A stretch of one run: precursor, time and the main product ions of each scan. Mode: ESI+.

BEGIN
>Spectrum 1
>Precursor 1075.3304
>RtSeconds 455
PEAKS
110.0705 : 52
120.0795 : 100
121.0820 : 28
129.1021 : 73
136.0759 : 90
159.0920 : 69
173.0521 : 32
175.0900 : 37
185.0939 : 40
204.0866 : 33
212.1013 : 30
215.1012 : 26
217.0822 : 25
223.1556 : 33
228.1770 : 25
242.1505 : 27
243.1265 : 25
256.1249 : 25
262.1187 : 25
282.1496 : 24
287.1389 : 30
300.1276 : 25
503.2351 : 30
616.1758 : 59
617.1689 : 31
789.4158 : 26
869.8934 : 27
962.5226 : 36
END

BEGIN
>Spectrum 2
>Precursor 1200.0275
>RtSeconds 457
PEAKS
110.0693 : 40
120.0799 : 86
129.0648 : 25
129.1025 : 100
136.0771 : 56
138.0541 : 32
152.0551 : 32
159.0924 : 38
168.0642 : 32
169.0964 : 38
186.1243 : 36
187.1429 : 32
201.1208 : 29
204.0868 : 37
226.1194 : 36
238.1196 : 35
242.1532 : 37
242.1864 : 36
252.1385 : 25
261.1564 : 29
326.1683 : 25
339.2079 : 26
397.2256 : 34
616.1803 : 32
631.3042 : 27
645.8303 : 28
739.3772 : 32
896.2675 : 29
END

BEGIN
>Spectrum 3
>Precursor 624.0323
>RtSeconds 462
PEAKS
477.9875 : 6
540.0049 : 14
558.0151 : 4
622.0289 : 100
END

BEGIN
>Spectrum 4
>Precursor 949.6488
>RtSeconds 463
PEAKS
103.0531 : 15
110.0711 : 26
120.0801 : 100
129.1013 : 64
130.1056 : 31
136.0751 : 61
137.0752 : 22
138.0531 : 18
141.0658 : 16
159.0925 : 30
170.0591 : 15
173.1273 : 19
185.0912 : 23
197.1239 : 24
200.1361 : 15
201.1256 : 17
204.0804 : 18
211.1444 : 15
215.1372 : 19
217.0819 : 15
226.1163 : 21
240.1321 : 15
334.1401 : 15
341.1870 : 15
369.2038 : 15
531.2702 : 16
700.3697 : 17
788.4144 : 15
END

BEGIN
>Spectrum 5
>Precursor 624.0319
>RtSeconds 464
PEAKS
477.9876 : 6
540.0056 : 13
558.0153 : 4
622.0291 : 100
END

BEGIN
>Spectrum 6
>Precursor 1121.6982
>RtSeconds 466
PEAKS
101.0708 : 22
120.0795 : 48
129.1022 : 53
136.0750 : 70
138.0550 : 59
168.0641 : 26
186.0739 : 26
201.1304 : 30
204.0847 : 100
204.1299 : 25
211.1422 : 23
223.1033 : 22
226.0849 : 23
227.1001 : 21
240.1343 : 22
242.1509 : 21
285.1885 : 20
314.1117 : 22
326.1705 : 21
341.1458 : 21
366.1385 : 39
390.2022 : 20
445.1259 : 20
454.2285 : 21
499.2144 : 22
525.2636 : 21
638.3419 : 27
1020.5703 : 21
END

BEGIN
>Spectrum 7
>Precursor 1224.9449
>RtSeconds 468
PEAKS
113.0741 : 29
120.0796 : 73
126.0538 : 31
129.0668 : 36
129.1020 : 72
136.0772 : 32
138.0566 : 100
144.0648 : 29
159.0825 : 32
168.0659 : 60
169.0661 : 37
185.1624 : 31
186.0751 : 37
197.1306 : 30
202.0833 : 30
204.0872 : 90
240.0929 : 35
268.1597 : 30
274.0937 : 30
275.0985 : 32
342.1341 : 29
366.1385 : 100
429.1781 : 30
535.3029 : 31
615.4938 : 28
631.8231 : 28
655.3491 : 28
1193.9418 : 31
END

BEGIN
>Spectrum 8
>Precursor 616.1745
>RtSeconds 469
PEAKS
133.0851 : 3
498.1490 : 4
543.1478 : 4
555.1735 : 2
556.1681 : 3
557.1630 : 54
558.1646 : 18
559.1707 : 7
560.1772 : 3
598.1718 : 4
614.1789 : 10
616.1755 : 100
END

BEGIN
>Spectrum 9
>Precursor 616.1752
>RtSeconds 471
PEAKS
133.0834 : 2
213.0859 : 2
430.4431 : 2
498.1495 : 5
555.1708 : 4
556.1767 : 3
557.1619 : 45
558.1639 : 16
559.1647 : 3
560.1765 : 2
614.1762 : 7
616.1744 : 100
END

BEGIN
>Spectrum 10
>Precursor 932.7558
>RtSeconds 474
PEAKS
110.0725 : 25
120.0809 : 50
129.1019 : 100
129.1226 : 14
130.0636 : 16
136.0739 : 26
138.0546 : 18
144.0770 : 13
157.1320 : 16
159.0909 : 26
160.0932 : 15
171.1123 : 17
183.1491 : 17
186.1267 : 15
197.1296 : 16
199.1776 : 13
201.1251 : 15
204.0875 : 21
207.1121 : 21
218.0872 : 13
225.1321 : 14
233.1270 : 15
235.1094 : 19
335.1692 : 14
339.1606 : 14
383.1585 : 14
468.2404 : 14
747.4095 : 13
END

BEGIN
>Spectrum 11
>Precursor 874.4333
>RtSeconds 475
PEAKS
110.0715 : 54
120.0801 : 60
129.1022 : 100
130.0648 : 24
133.0844 : 16
136.0748 : 67
138.0538 : 23
159.0904 : 41
169.1323 : 17
173.1273 : 26
183.1481 : 19
185.0952 : 19
187.1072 : 16
199.1802 : 28
204.0881 : 18
211.1460 : 17
216.1002 : 16
216.1300 : 16
217.0788 : 18
219.1166 : 16
226.1525 : 19
227.1022 : 29
228.1300 : 28
240.1342 : 20
244.1380 : 20
356.2278 : 16
761.3907 : 18
782.4008 : 16
END

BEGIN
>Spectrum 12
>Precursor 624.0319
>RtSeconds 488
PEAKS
477.9877 : 5
540.0053 : 13
622.0289 : 100
END

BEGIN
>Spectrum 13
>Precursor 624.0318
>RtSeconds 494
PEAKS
477.9876 : 6
540.0054 : 12
558.0152 : 4
622.0288 : 100
END

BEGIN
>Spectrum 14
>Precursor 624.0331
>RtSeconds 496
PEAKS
477.9882 : 6
540.0050 : 12
558.0143 : 5
622.0287 : 100
END

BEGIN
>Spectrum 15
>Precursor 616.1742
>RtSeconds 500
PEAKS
110.1090 : 5
116.0696 : 5
123.0458 : 6
133.0835 : 8
136.9194 : 7
146.0976 : 5
149.0193 : 5
151.0719 : 7
177.1195 : 6
215.1301 : 6
274.7563 : 6
283.0139 : 7
284.2940 : 6
298.1672 : 5
424.2503 : 7
440.4892 : 6
484.9543 : 5
510.0110 : 6
519.7988 : 5
555.6880 : 5
556.1614 : 5
557.1616 : 31
558.1628 : 18
559.1767 : 5
570.6413 : 6
590.4594 : 5
614.1782 : 9
616.1730 : 100
END

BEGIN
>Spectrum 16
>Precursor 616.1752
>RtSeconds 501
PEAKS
104.1055 : 7
136.0725 : 7
184.0691 : 15
190.1178 : 7
250.0060 : 7
254.9933 : 6
255.1489 : 6
279.2390 : 6
285.1359 : 7
300.9643 : 6
301.0019 : 9
315.8163 : 6
322.0214 : 8
330.1117 : 7
335.1601 : 8
337.2710 : 9
357.0289 : 8
360.9798 : 7
364.8005 : 9
447.2654 : 7
458.1260 : 6
498.1394 : 7
540.0139 : 11
557.1638 : 46
558.1634 : 19
601.1484 : 6
614.1851 : 11
616.1749 : 100
END

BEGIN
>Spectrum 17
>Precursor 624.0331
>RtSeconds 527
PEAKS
393.9690 : 4
477.9881 : 5
540.0050 : 13
558.0146 : 4
622.0292 : 100
END

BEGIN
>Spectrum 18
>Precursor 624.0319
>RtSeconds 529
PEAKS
475.9923 : 4
477.9874 : 6
540.0044 : 14
558.0164 : 4
622.0285 : 100
END

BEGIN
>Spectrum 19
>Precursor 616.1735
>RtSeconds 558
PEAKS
102.0684 : 12
110.0737 : 13
113.0705 : 12
122.0601 : 13
124.0955 : 12
147.1013 : 12
177.1143 : 21
182.9080 : 15
183.1501 : 12
184.8839 : 12
249.0923 : 14
255.2311 : 12
260.1424 : 16
299.1430 : 12
323.0068 : 12
414.3032 : 14
417.8632 : 13
420.2762 : 12
467.9083 : 14
499.5699 : 12
511.1523 : 12
556.3588 : 13
557.1643 : 34
558.1606 : 16
559.1895 : 14
590.8270 : 12
614.1805 : 13
616.1705 : 100
END

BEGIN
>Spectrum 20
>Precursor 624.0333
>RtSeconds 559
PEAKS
477.9869 : 5
540.0051 : 14
558.0151 : 4
622.0290 : 100
END

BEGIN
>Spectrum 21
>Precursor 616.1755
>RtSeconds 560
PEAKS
129.1006 : 13
131.0753 : 13
132.1037 : 15
133.0853 : 13
143.0646 : 14
149.8674 : 13
156.0525 : 12
165.0611 : 14
184.0739 : 13
188.1087 : 13
267.9588 : 12
274.1406 : 15
275.1651 : 13
289.9425 : 12
294.9428 : 15
307.2663 : 13
333.3375 : 13
369.0155 : 13
422.0874 : 13
480.7482 : 13
493.2234 : 13
540.0121 : 20
548.4072 : 13
557.1684 : 37
558.0149 : 18
558.1707 : 21
578.3408 : 14
616.1747 : 100
END

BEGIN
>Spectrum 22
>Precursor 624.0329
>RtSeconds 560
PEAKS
477.9880 : 5
540.0040 : 13
558.0157 : 4
622.0289 : 100
END

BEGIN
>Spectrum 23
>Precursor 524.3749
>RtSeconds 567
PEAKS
104.1079 : 16
125.0007 : 6
184.0747 : 100
185.0780 : 6
341.3079 : 6
506.3632 : 5
524.3751 : 15
END

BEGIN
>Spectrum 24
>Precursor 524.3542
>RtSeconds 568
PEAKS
104.1037 : 20
124.9955 : 5
184.0673 : 100
185.0706 : 9
341.2943 : 7
506.3436 : 6
524.3538 : 17
END

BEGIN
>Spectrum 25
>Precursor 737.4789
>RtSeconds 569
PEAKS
102.0485 : 5
102.0638 : 4
120.0760 : 6
129.0953 : 11
133.0818 : 6
136.0699 : 11
144.0710 : 7
157.0874 : 5
161.0411 : 4
166.0833 : 4
166.1356 : 4
171.1092 : 5
177.1090 : 8
178.1301 : 4
184.0675 : 7
184.0910 : 4
185.0669 : 5
204.1763 : 6
225.9325 : 4
237.1256 : 4
238.1092 : 4
242.1690 : 4
301.1406 : 6
345.2337 : 4
379.2040 : 4
564.8132 : 5
711.9039 : 4
737.4766 : 100
END

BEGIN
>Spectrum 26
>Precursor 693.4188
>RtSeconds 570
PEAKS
110.0629 : 3
117.0713 : 3
124.0691 : 5
133.0741 : 7
133.1004 : 3
155.0882 : 3
161.0759 : 3
167.0870 : 3
168.0931 : 3
178.9740 : 3
208.8221 : 3
210.1022 : 3
226.0891 : 3
258.1284 : 3
270.1319 : 3
301.1111 : 3
307.2411 : 3
362.1117 : 3
363.2170 : 3
389.4413 : 3
435.1977 : 3
458.7455 : 3
463.2223 : 3
493.1271 : 3
510.2539 : 2
652.9434 : 3
685.9689 : 3
693.4195 : 100
END

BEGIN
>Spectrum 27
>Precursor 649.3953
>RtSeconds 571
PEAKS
102.0604 : 3
124.0743 : 3
133.0758 : 9
135.0231 : 3
144.0621 : 4
155.0908 : 3
166.0734 : 3
177.0997 : 3
184.0594 : 4
185.1165 : 3
206.7559 : 3
223.0325 : 3
232.1075 : 3
254.1196 : 3
263.1339 : 3
266.7283 : 3
269.2011 : 4
302.1184 : 3
307.2343 : 6
309.1504 : 3
322.1676 : 3
375.2183 : 3
470.2253 : 3
516.8159 : 3
595.2908 : 3
613.3058 : 3
646.2380 : 3
649.3954 : 100
END

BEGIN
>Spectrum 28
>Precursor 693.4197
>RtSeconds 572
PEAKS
96.0469 : 7
110.0614 : 11
115.0760 : 8
120.0732 : 10
124.0692 : 16
133.0760 : 11
135.1040 : 7
136.0715 : 9
145.0657 : 7
146.0884 : 13
157.0447 : 7
157.0905 : 8
159.1039 : 8
166.0784 : 14
166.1228 : 12
168.0973 : 7
177.1027 : 18
184.0635 : 12
187.1326 : 8
212.1149 : 8
307.2335 : 18
335.1277 : 8
375.2165 : 9
532.6149 : 8
533.2620 : 9
540.9642 : 8
544.7989 : 8
693.4180 : 100
END

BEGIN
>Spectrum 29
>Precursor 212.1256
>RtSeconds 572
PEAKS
93.0484 : 9
97.9851 : 10
103.0456 : 10
104.0436 : 9
105.0273 : 9
105.0599 : 10
107.0742 : 9
109.0018 : 9
118.0583 : 11
120.0713 : 100
121.0745 : 28
124.9572 : 10
131.0694 : 8
140.8696 : 9
142.0659 : 9
142.9771 : 8
147.0027 : 9
149.0486 : 12
153.0353 : 9
168.0666 : 15
169.0752 : 15
170.0820 : 32
172.0876 : 10
181.9590 : 8
183.0025 : 10
192.9884 : 8
207.9523 : 8
212.1263 : 48
END

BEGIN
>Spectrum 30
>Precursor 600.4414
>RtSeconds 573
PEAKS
109.0973 : 11
110.0671 : 11
124.0718 : 11
133.0812 : 43
134.0842 : 19
140.0295 : 11
144.0740 : 10
145.1228 : 12
155.0021 : 15
166.0792 : 12
177.1043 : 20
196.0762 : 12
207.0130 : 14
221.1325 : 13
232.1269 : 11
261.0281 : 13
267.2547 : 14
288.1498 : 11
301.1245 : 19
301.2696 : 12
320.1741 : 14
341.2896 : 100
342.2897 : 18
343.2916 : 14
361.3619 : 12
375.9556 : 10
584.4182 : 13
600.4370 : 12
END

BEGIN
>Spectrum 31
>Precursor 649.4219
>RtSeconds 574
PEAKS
102.0642 : 6
121.0929 : 6
129.0945 : 10
133.0812 : 24
146.0872 : 11
147.0278 : 6
150.0220 : 6
157.0933 : 6
160.0443 : 8
177.1043 : 14
180.1022 : 7
184.0636 : 14
205.0812 : 7
214.1256 : 6
224.0756 : 7
229.1294 : 6
241.1846 : 8
277.0829 : 6
294.1292 : 6
305.1079 : 6
307.2485 : 10
331.7038 : 7
380.9749 : 6
437.2109 : 7
474.1487 : 7
520.3265 : 8
529.1782 : 6
649.4225 : 100
END

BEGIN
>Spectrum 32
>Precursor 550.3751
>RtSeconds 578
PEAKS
104.1044 : 23
105.1065 : 6
111.8704 : 4
124.9971 : 12
184.0688 : 100
185.0745 : 11
199.0310 : 6
285.9520 : 4
367.3136 : 6
434.2090 : 4
461.2436 : 5
504.2631 : 5
532.3684 : 5
533.3696 : 9
550.3766 : 18
END

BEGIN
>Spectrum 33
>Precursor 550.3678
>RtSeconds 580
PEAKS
104.1032 : 24
117.0790 : 5
124.9942 : 8
129.0965 : 4
176.9908 : 4
184.0672 : 100
185.0685 : 5
186.0750 : 5
188.1027 : 4
198.9692 : 4
205.1115 : 5
209.9363 : 5
249.1778 : 4
249.9352 : 5
255.8875 : 4
258.1068 : 10
285.9486 : 6
332.1774 : 4
367.3046 : 5
463.2739 : 4
485.2498 : 5
493.9785 : 6
504.2507 : 4
510.3137 : 4
532.3576 : 14
550.3680 : 39
END

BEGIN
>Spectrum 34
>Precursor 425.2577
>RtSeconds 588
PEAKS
109.1008 : 5
112.9979 : 75
123.1109 : 4
169.0229 : 100
170.0271 : 5
187.0321 : 14
313.2671 : 95
314.2680 : 16
END

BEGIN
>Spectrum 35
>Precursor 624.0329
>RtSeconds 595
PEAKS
475.9911 : 4
477.9887 : 6
540.0049 : 14
558.0153 : 5
622.0283 : 100
END

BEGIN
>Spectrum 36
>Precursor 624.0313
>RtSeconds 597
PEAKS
477.9885 : 6
540.0032 : 15
558.0139 : 5
622.0283 : 100
END

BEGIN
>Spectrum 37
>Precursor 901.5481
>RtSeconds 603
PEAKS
110.0685 : 6
112.9980 : 11
136.0722 : 4
169.0244 : 100
170.0281 : 9
187.0347 : 7
211.1424 : 4
230.1107 : 5
265.2490 : 8
339.2865 : 93
339.3262 : 4
340.2891 : 23
433.2682 : 31
434.2739 : 6
447.2428 : 4
END

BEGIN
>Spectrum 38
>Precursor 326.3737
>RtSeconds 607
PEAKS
66.9218 : 4
99.0775 : 3
104.9616 : 4
109.1032 : 3
133.1053 : 3
145.9645 : 2
149.0241 : 3
157.0960 : 3
158.9727 : 3
180.9094 : 3
184.2012 : 5
186.2201 : 24
187.2182 : 7
188.2301 : 3
195.1902 : 3
204.9543 : 3
207.8717 : 3
215.8875 : 3
217.1978 : 2
217.8902 : 3
220.9431 : 3
228.8843 : 3
235.9083 : 3
240.9172 : 3
245.0350 : 3
254.8615 : 3
285.0568 : 3
326.3749 : 100
END

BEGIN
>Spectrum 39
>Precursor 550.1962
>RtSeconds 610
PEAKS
149.0266 : 14
170.9100 : 18
171.9293 : 15
184.9267 : 18
185.9356 : 19
188.9232 : 18
189.0996 : 16
193.9549 : 15
202.1311 : 19
211.9167 : 59
212.9255 : 16
224.9812 : 14
226.9368 : 19
227.9467 : 32
229.9264 : 68
237.0470 : 14
239.9460 : 25
247.9365 : 30
254.9299 : 26
255.9369 : 22
257.9556 : 29
268.9716 : 14
285.9518 : 100
335.1732 : 20
336.1730 : 23
406.1984 : 15
449.2012 : 16
504.2088 : 23
END

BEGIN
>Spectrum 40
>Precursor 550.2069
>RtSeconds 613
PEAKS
100.1154 : 12
104.1105 : 12
130.0554 : 12
133.0889 : 12
150.9450 : 15
170.9718 : 13
184.0739 : 29
185.9392 : 12
186.9359 : 16
187.9429 : 13
201.9381 : 12
211.9192 : 33
212.9266 : 30
217.0536 : 14
224.0517 : 16
227.9511 : 24
229.9301 : 44
230.9355 : 29
238.0671 : 13
239.9550 : 19
245.9635 : 27
247.9411 : 40
257.9624 : 12
267.9600 : 12
285.9569 : 100
290.1708 : 14
337.1693 : 12
449.1777 : 22
END

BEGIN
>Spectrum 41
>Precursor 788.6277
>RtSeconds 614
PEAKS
129.1023 : 7
133.0886 : 6
144.0788 : 7
184.0757 : 100
185.0772 : 13
207.1450 : 4
221.1488 : 4
231.1479 : 4
311.2996 : 11
312.2978 : 5
339.2975 : 5
421.2497 : 6
463.2345 : 5
516.0035 : 5
518.2909 : 4
527.4862 : 4
743.2979 : 6
786.0143 : 5
786.6072 : 8
END

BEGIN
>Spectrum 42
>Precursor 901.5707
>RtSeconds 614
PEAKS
113.0009 : 12
129.1040 : 19
133.0983 : 14
169.0291 : 100
170.0290 : 14
199.1838 : 11
215.1427 : 17
227.1999 : 14
250.1361 : 11
293.6759 : 12
295.1254 : 11
299.1103 : 15
311.3018 : 15
339.2948 : 91
340.2985 : 20
369.3066 : 15
433.2723 : 43
434.2827 : 13
473.2655 : 12
475.2328 : 14
475.2947 : 12
495.2541 : 11
550.2616 : 11
611.0393 : 11
620.5694 : 11
726.4050 : 11
788.3512 : 11
895.9847 : 12
END

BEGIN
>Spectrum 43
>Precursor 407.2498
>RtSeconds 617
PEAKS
97.0984 : 12
109.1048 : 7
112.9983 : 100
113.9996 : 6
115.0043 : 7
123.1106 : 10
135.1143 : 7
141.9551 : 7
143.0701 : 6
151.0164 : 5
153.8411 : 6
154.0137 : 5
164.0545 : 6
169.0237 : 85
170.0283 : 10
179.0100 : 5
184.0771 : 7
184.9790 : 6
189.0893 : 6
196.0596 : 5
207.0417 : 6
211.0423 : 6
262.9553 : 5
277.8823 : 5
317.9252 : 6
326.2641 : 5
334.1580 : 7
345.7832 : 6
END

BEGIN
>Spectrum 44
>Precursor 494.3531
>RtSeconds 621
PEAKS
94.9872 : 5
98.9835 : 8
112.9984 : 7
125.0004 : 5
155.0098 : 12
156.9597 : 6
169.0227 : 5
198.0500 : 5
303.1823 : 5
305.3189 : 5
317.0511 : 5
322.3419 : 100
323.3475 : 17
336.9845 : 4
339.2866 : 7
340.3541 : 21
341.3538 : 9
369.2910 : 13
370.2999 : 6
392.2350 : 5
413.3183 : 8
414.3227 : 5
420.3167 : 8
463.2101 : 10
476.3423 : 9
476.4214 : 5
477.3486 : 10
494.3540 : 14
END

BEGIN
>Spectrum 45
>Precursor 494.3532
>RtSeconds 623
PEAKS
97.0987 : 5
130.9988 : 5
155.0064 : 8
169.0336 : 4
184.0731 : 4
303.1747 : 9
322.1288 : 4
322.3430 : 100
323.3434 : 28
324.3453 : 20
324.9068 : 4
339.2875 : 4
340.3528 : 38
341.2963 : 4
341.3558 : 5
369.2937 : 7
370.2903 : 4
413.3199 : 11
414.3217 : 6
418.2328 : 5
420.3168 : 8
421.3200 : 6
463.2162 : 7
465.2149 : 5
476.3447 : 12
491.2795 : 4
494.3575 : 14
END

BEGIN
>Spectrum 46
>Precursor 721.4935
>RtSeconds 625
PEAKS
123.0506 : 8
124.0780 : 9
135.9254 : 8
146.0450 : 9
149.1287 : 9
166.0816 : 8
169.0897 : 8
184.0709 : 36
190.0930 : 8
258.9598 : 9
260.9404 : 8
265.1393 : 10
266.1583 : 8
277.1527 : 9
291.2324 : 9
302.8386 : 9
311.2897 : 10
312.2874 : 8
321.9844 : 9
339.2668 : 10
363.2097 : 11
469.1788 : 8
477.7643 : 9
491.2253 : 12
549.5957 : 11
664.0742 : 8
701.3303 : 9
721.4973 : 100
END

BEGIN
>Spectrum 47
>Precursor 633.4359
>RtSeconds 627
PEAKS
102.0660 : 5
139.1091 : 5
144.0743 : 7
173.1134 : 5
177.1109 : 5
179.0532 : 5
181.9978 : 6
184.9986 : 5
186.9802 : 5
208.0159 : 5
210.1169 : 5
239.0597 : 5
289.2493 : 5
311.2884 : 10
331.0873 : 7
332.1357 : 8
333.1459 : 7
339.1399 : 5
377.9615 : 6
380.1597 : 6
393.9362 : 6
410.9746 : 6
411.8052 : 5
452.5297 : 5
479.2306 : 6
483.1199 : 5
595.3105 : 5
633.4399 : 100
END

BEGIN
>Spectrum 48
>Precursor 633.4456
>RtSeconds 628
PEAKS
129.1019 : 4
133.0844 : 4
139.0245 : 4
144.0726 : 5
169.0238 : 4
189.0763 : 4
196.1021 : 5
210.0883 : 4
221.1143 : 4
232.1345 : 5
235.1424 : 4
265.1398 : 5
280.2676 : 4
282.9027 : 5
287.0872 : 5
320.2023 : 4
321.2418 : 4
327.2191 : 5
351.2283 : 5
370.0176 : 4
377.2139 : 4
380.7003 : 4
495.2340 : 4
534.6924 : 4
573.0566 : 4
601.5436 : 5
608.0844 : 5
633.4471 : 100
END

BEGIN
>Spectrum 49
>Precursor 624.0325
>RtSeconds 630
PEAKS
477.9886 : 6
540.0046 : 14
558.0159 : 4
622.0286 : 100
END

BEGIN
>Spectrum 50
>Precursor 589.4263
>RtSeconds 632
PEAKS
102.0664 : 6
131.9871 : 5
133.0819 : 8
139.0303 : 10
141.0532 : 6
142.9387 : 5
170.0035 : 5
175.8665 : 5
185.1164 : 5
194.0243 : 6
196.0313 : 5
214.0383 : 6
265.9712 : 5
282.1338 : 8
298.9902 : 5
305.2477 : 5
307.2351 : 5
350.0847 : 5
365.2602 : 6
366.7737 : 6
368.9850 : 5
370.0167 : 5
438.0981 : 6
509.2216 : 6
559.0110 : 5
583.2944 : 5
586.0581 : 6
589.4268 : 100
END

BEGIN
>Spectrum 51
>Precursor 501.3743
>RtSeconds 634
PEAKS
95.0830 : 3
109.0292 : 4
115.9634 : 4
117.9571 : 5
134.9833 : 3
148.0406 : 4
184.9271 : 3
187.0878 : 3
191.1773 : 3
197.9171 : 4
198.0542 : 3
199.0653 : 3
203.1017 : 3
213.9278 : 5
241.9567 : 3
287.9254 : 3
288.1514 : 3
321.9394 : 3
334.7617 : 4
375.1850 : 3
377.2361 : 3
387.1414 : 3
387.7557 : 3
420.0072 : 5
436.0119 : 3
468.3984 : 4
499.2881 : 3
501.3744 : 100
END

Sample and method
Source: Homo sapiens
Mass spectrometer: maXis
Preparation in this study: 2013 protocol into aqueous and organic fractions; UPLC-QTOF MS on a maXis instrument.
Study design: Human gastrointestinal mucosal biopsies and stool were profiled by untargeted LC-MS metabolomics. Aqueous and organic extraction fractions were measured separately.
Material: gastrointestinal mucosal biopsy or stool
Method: aqueous extract, maXis
Project: Human dataset
Accession: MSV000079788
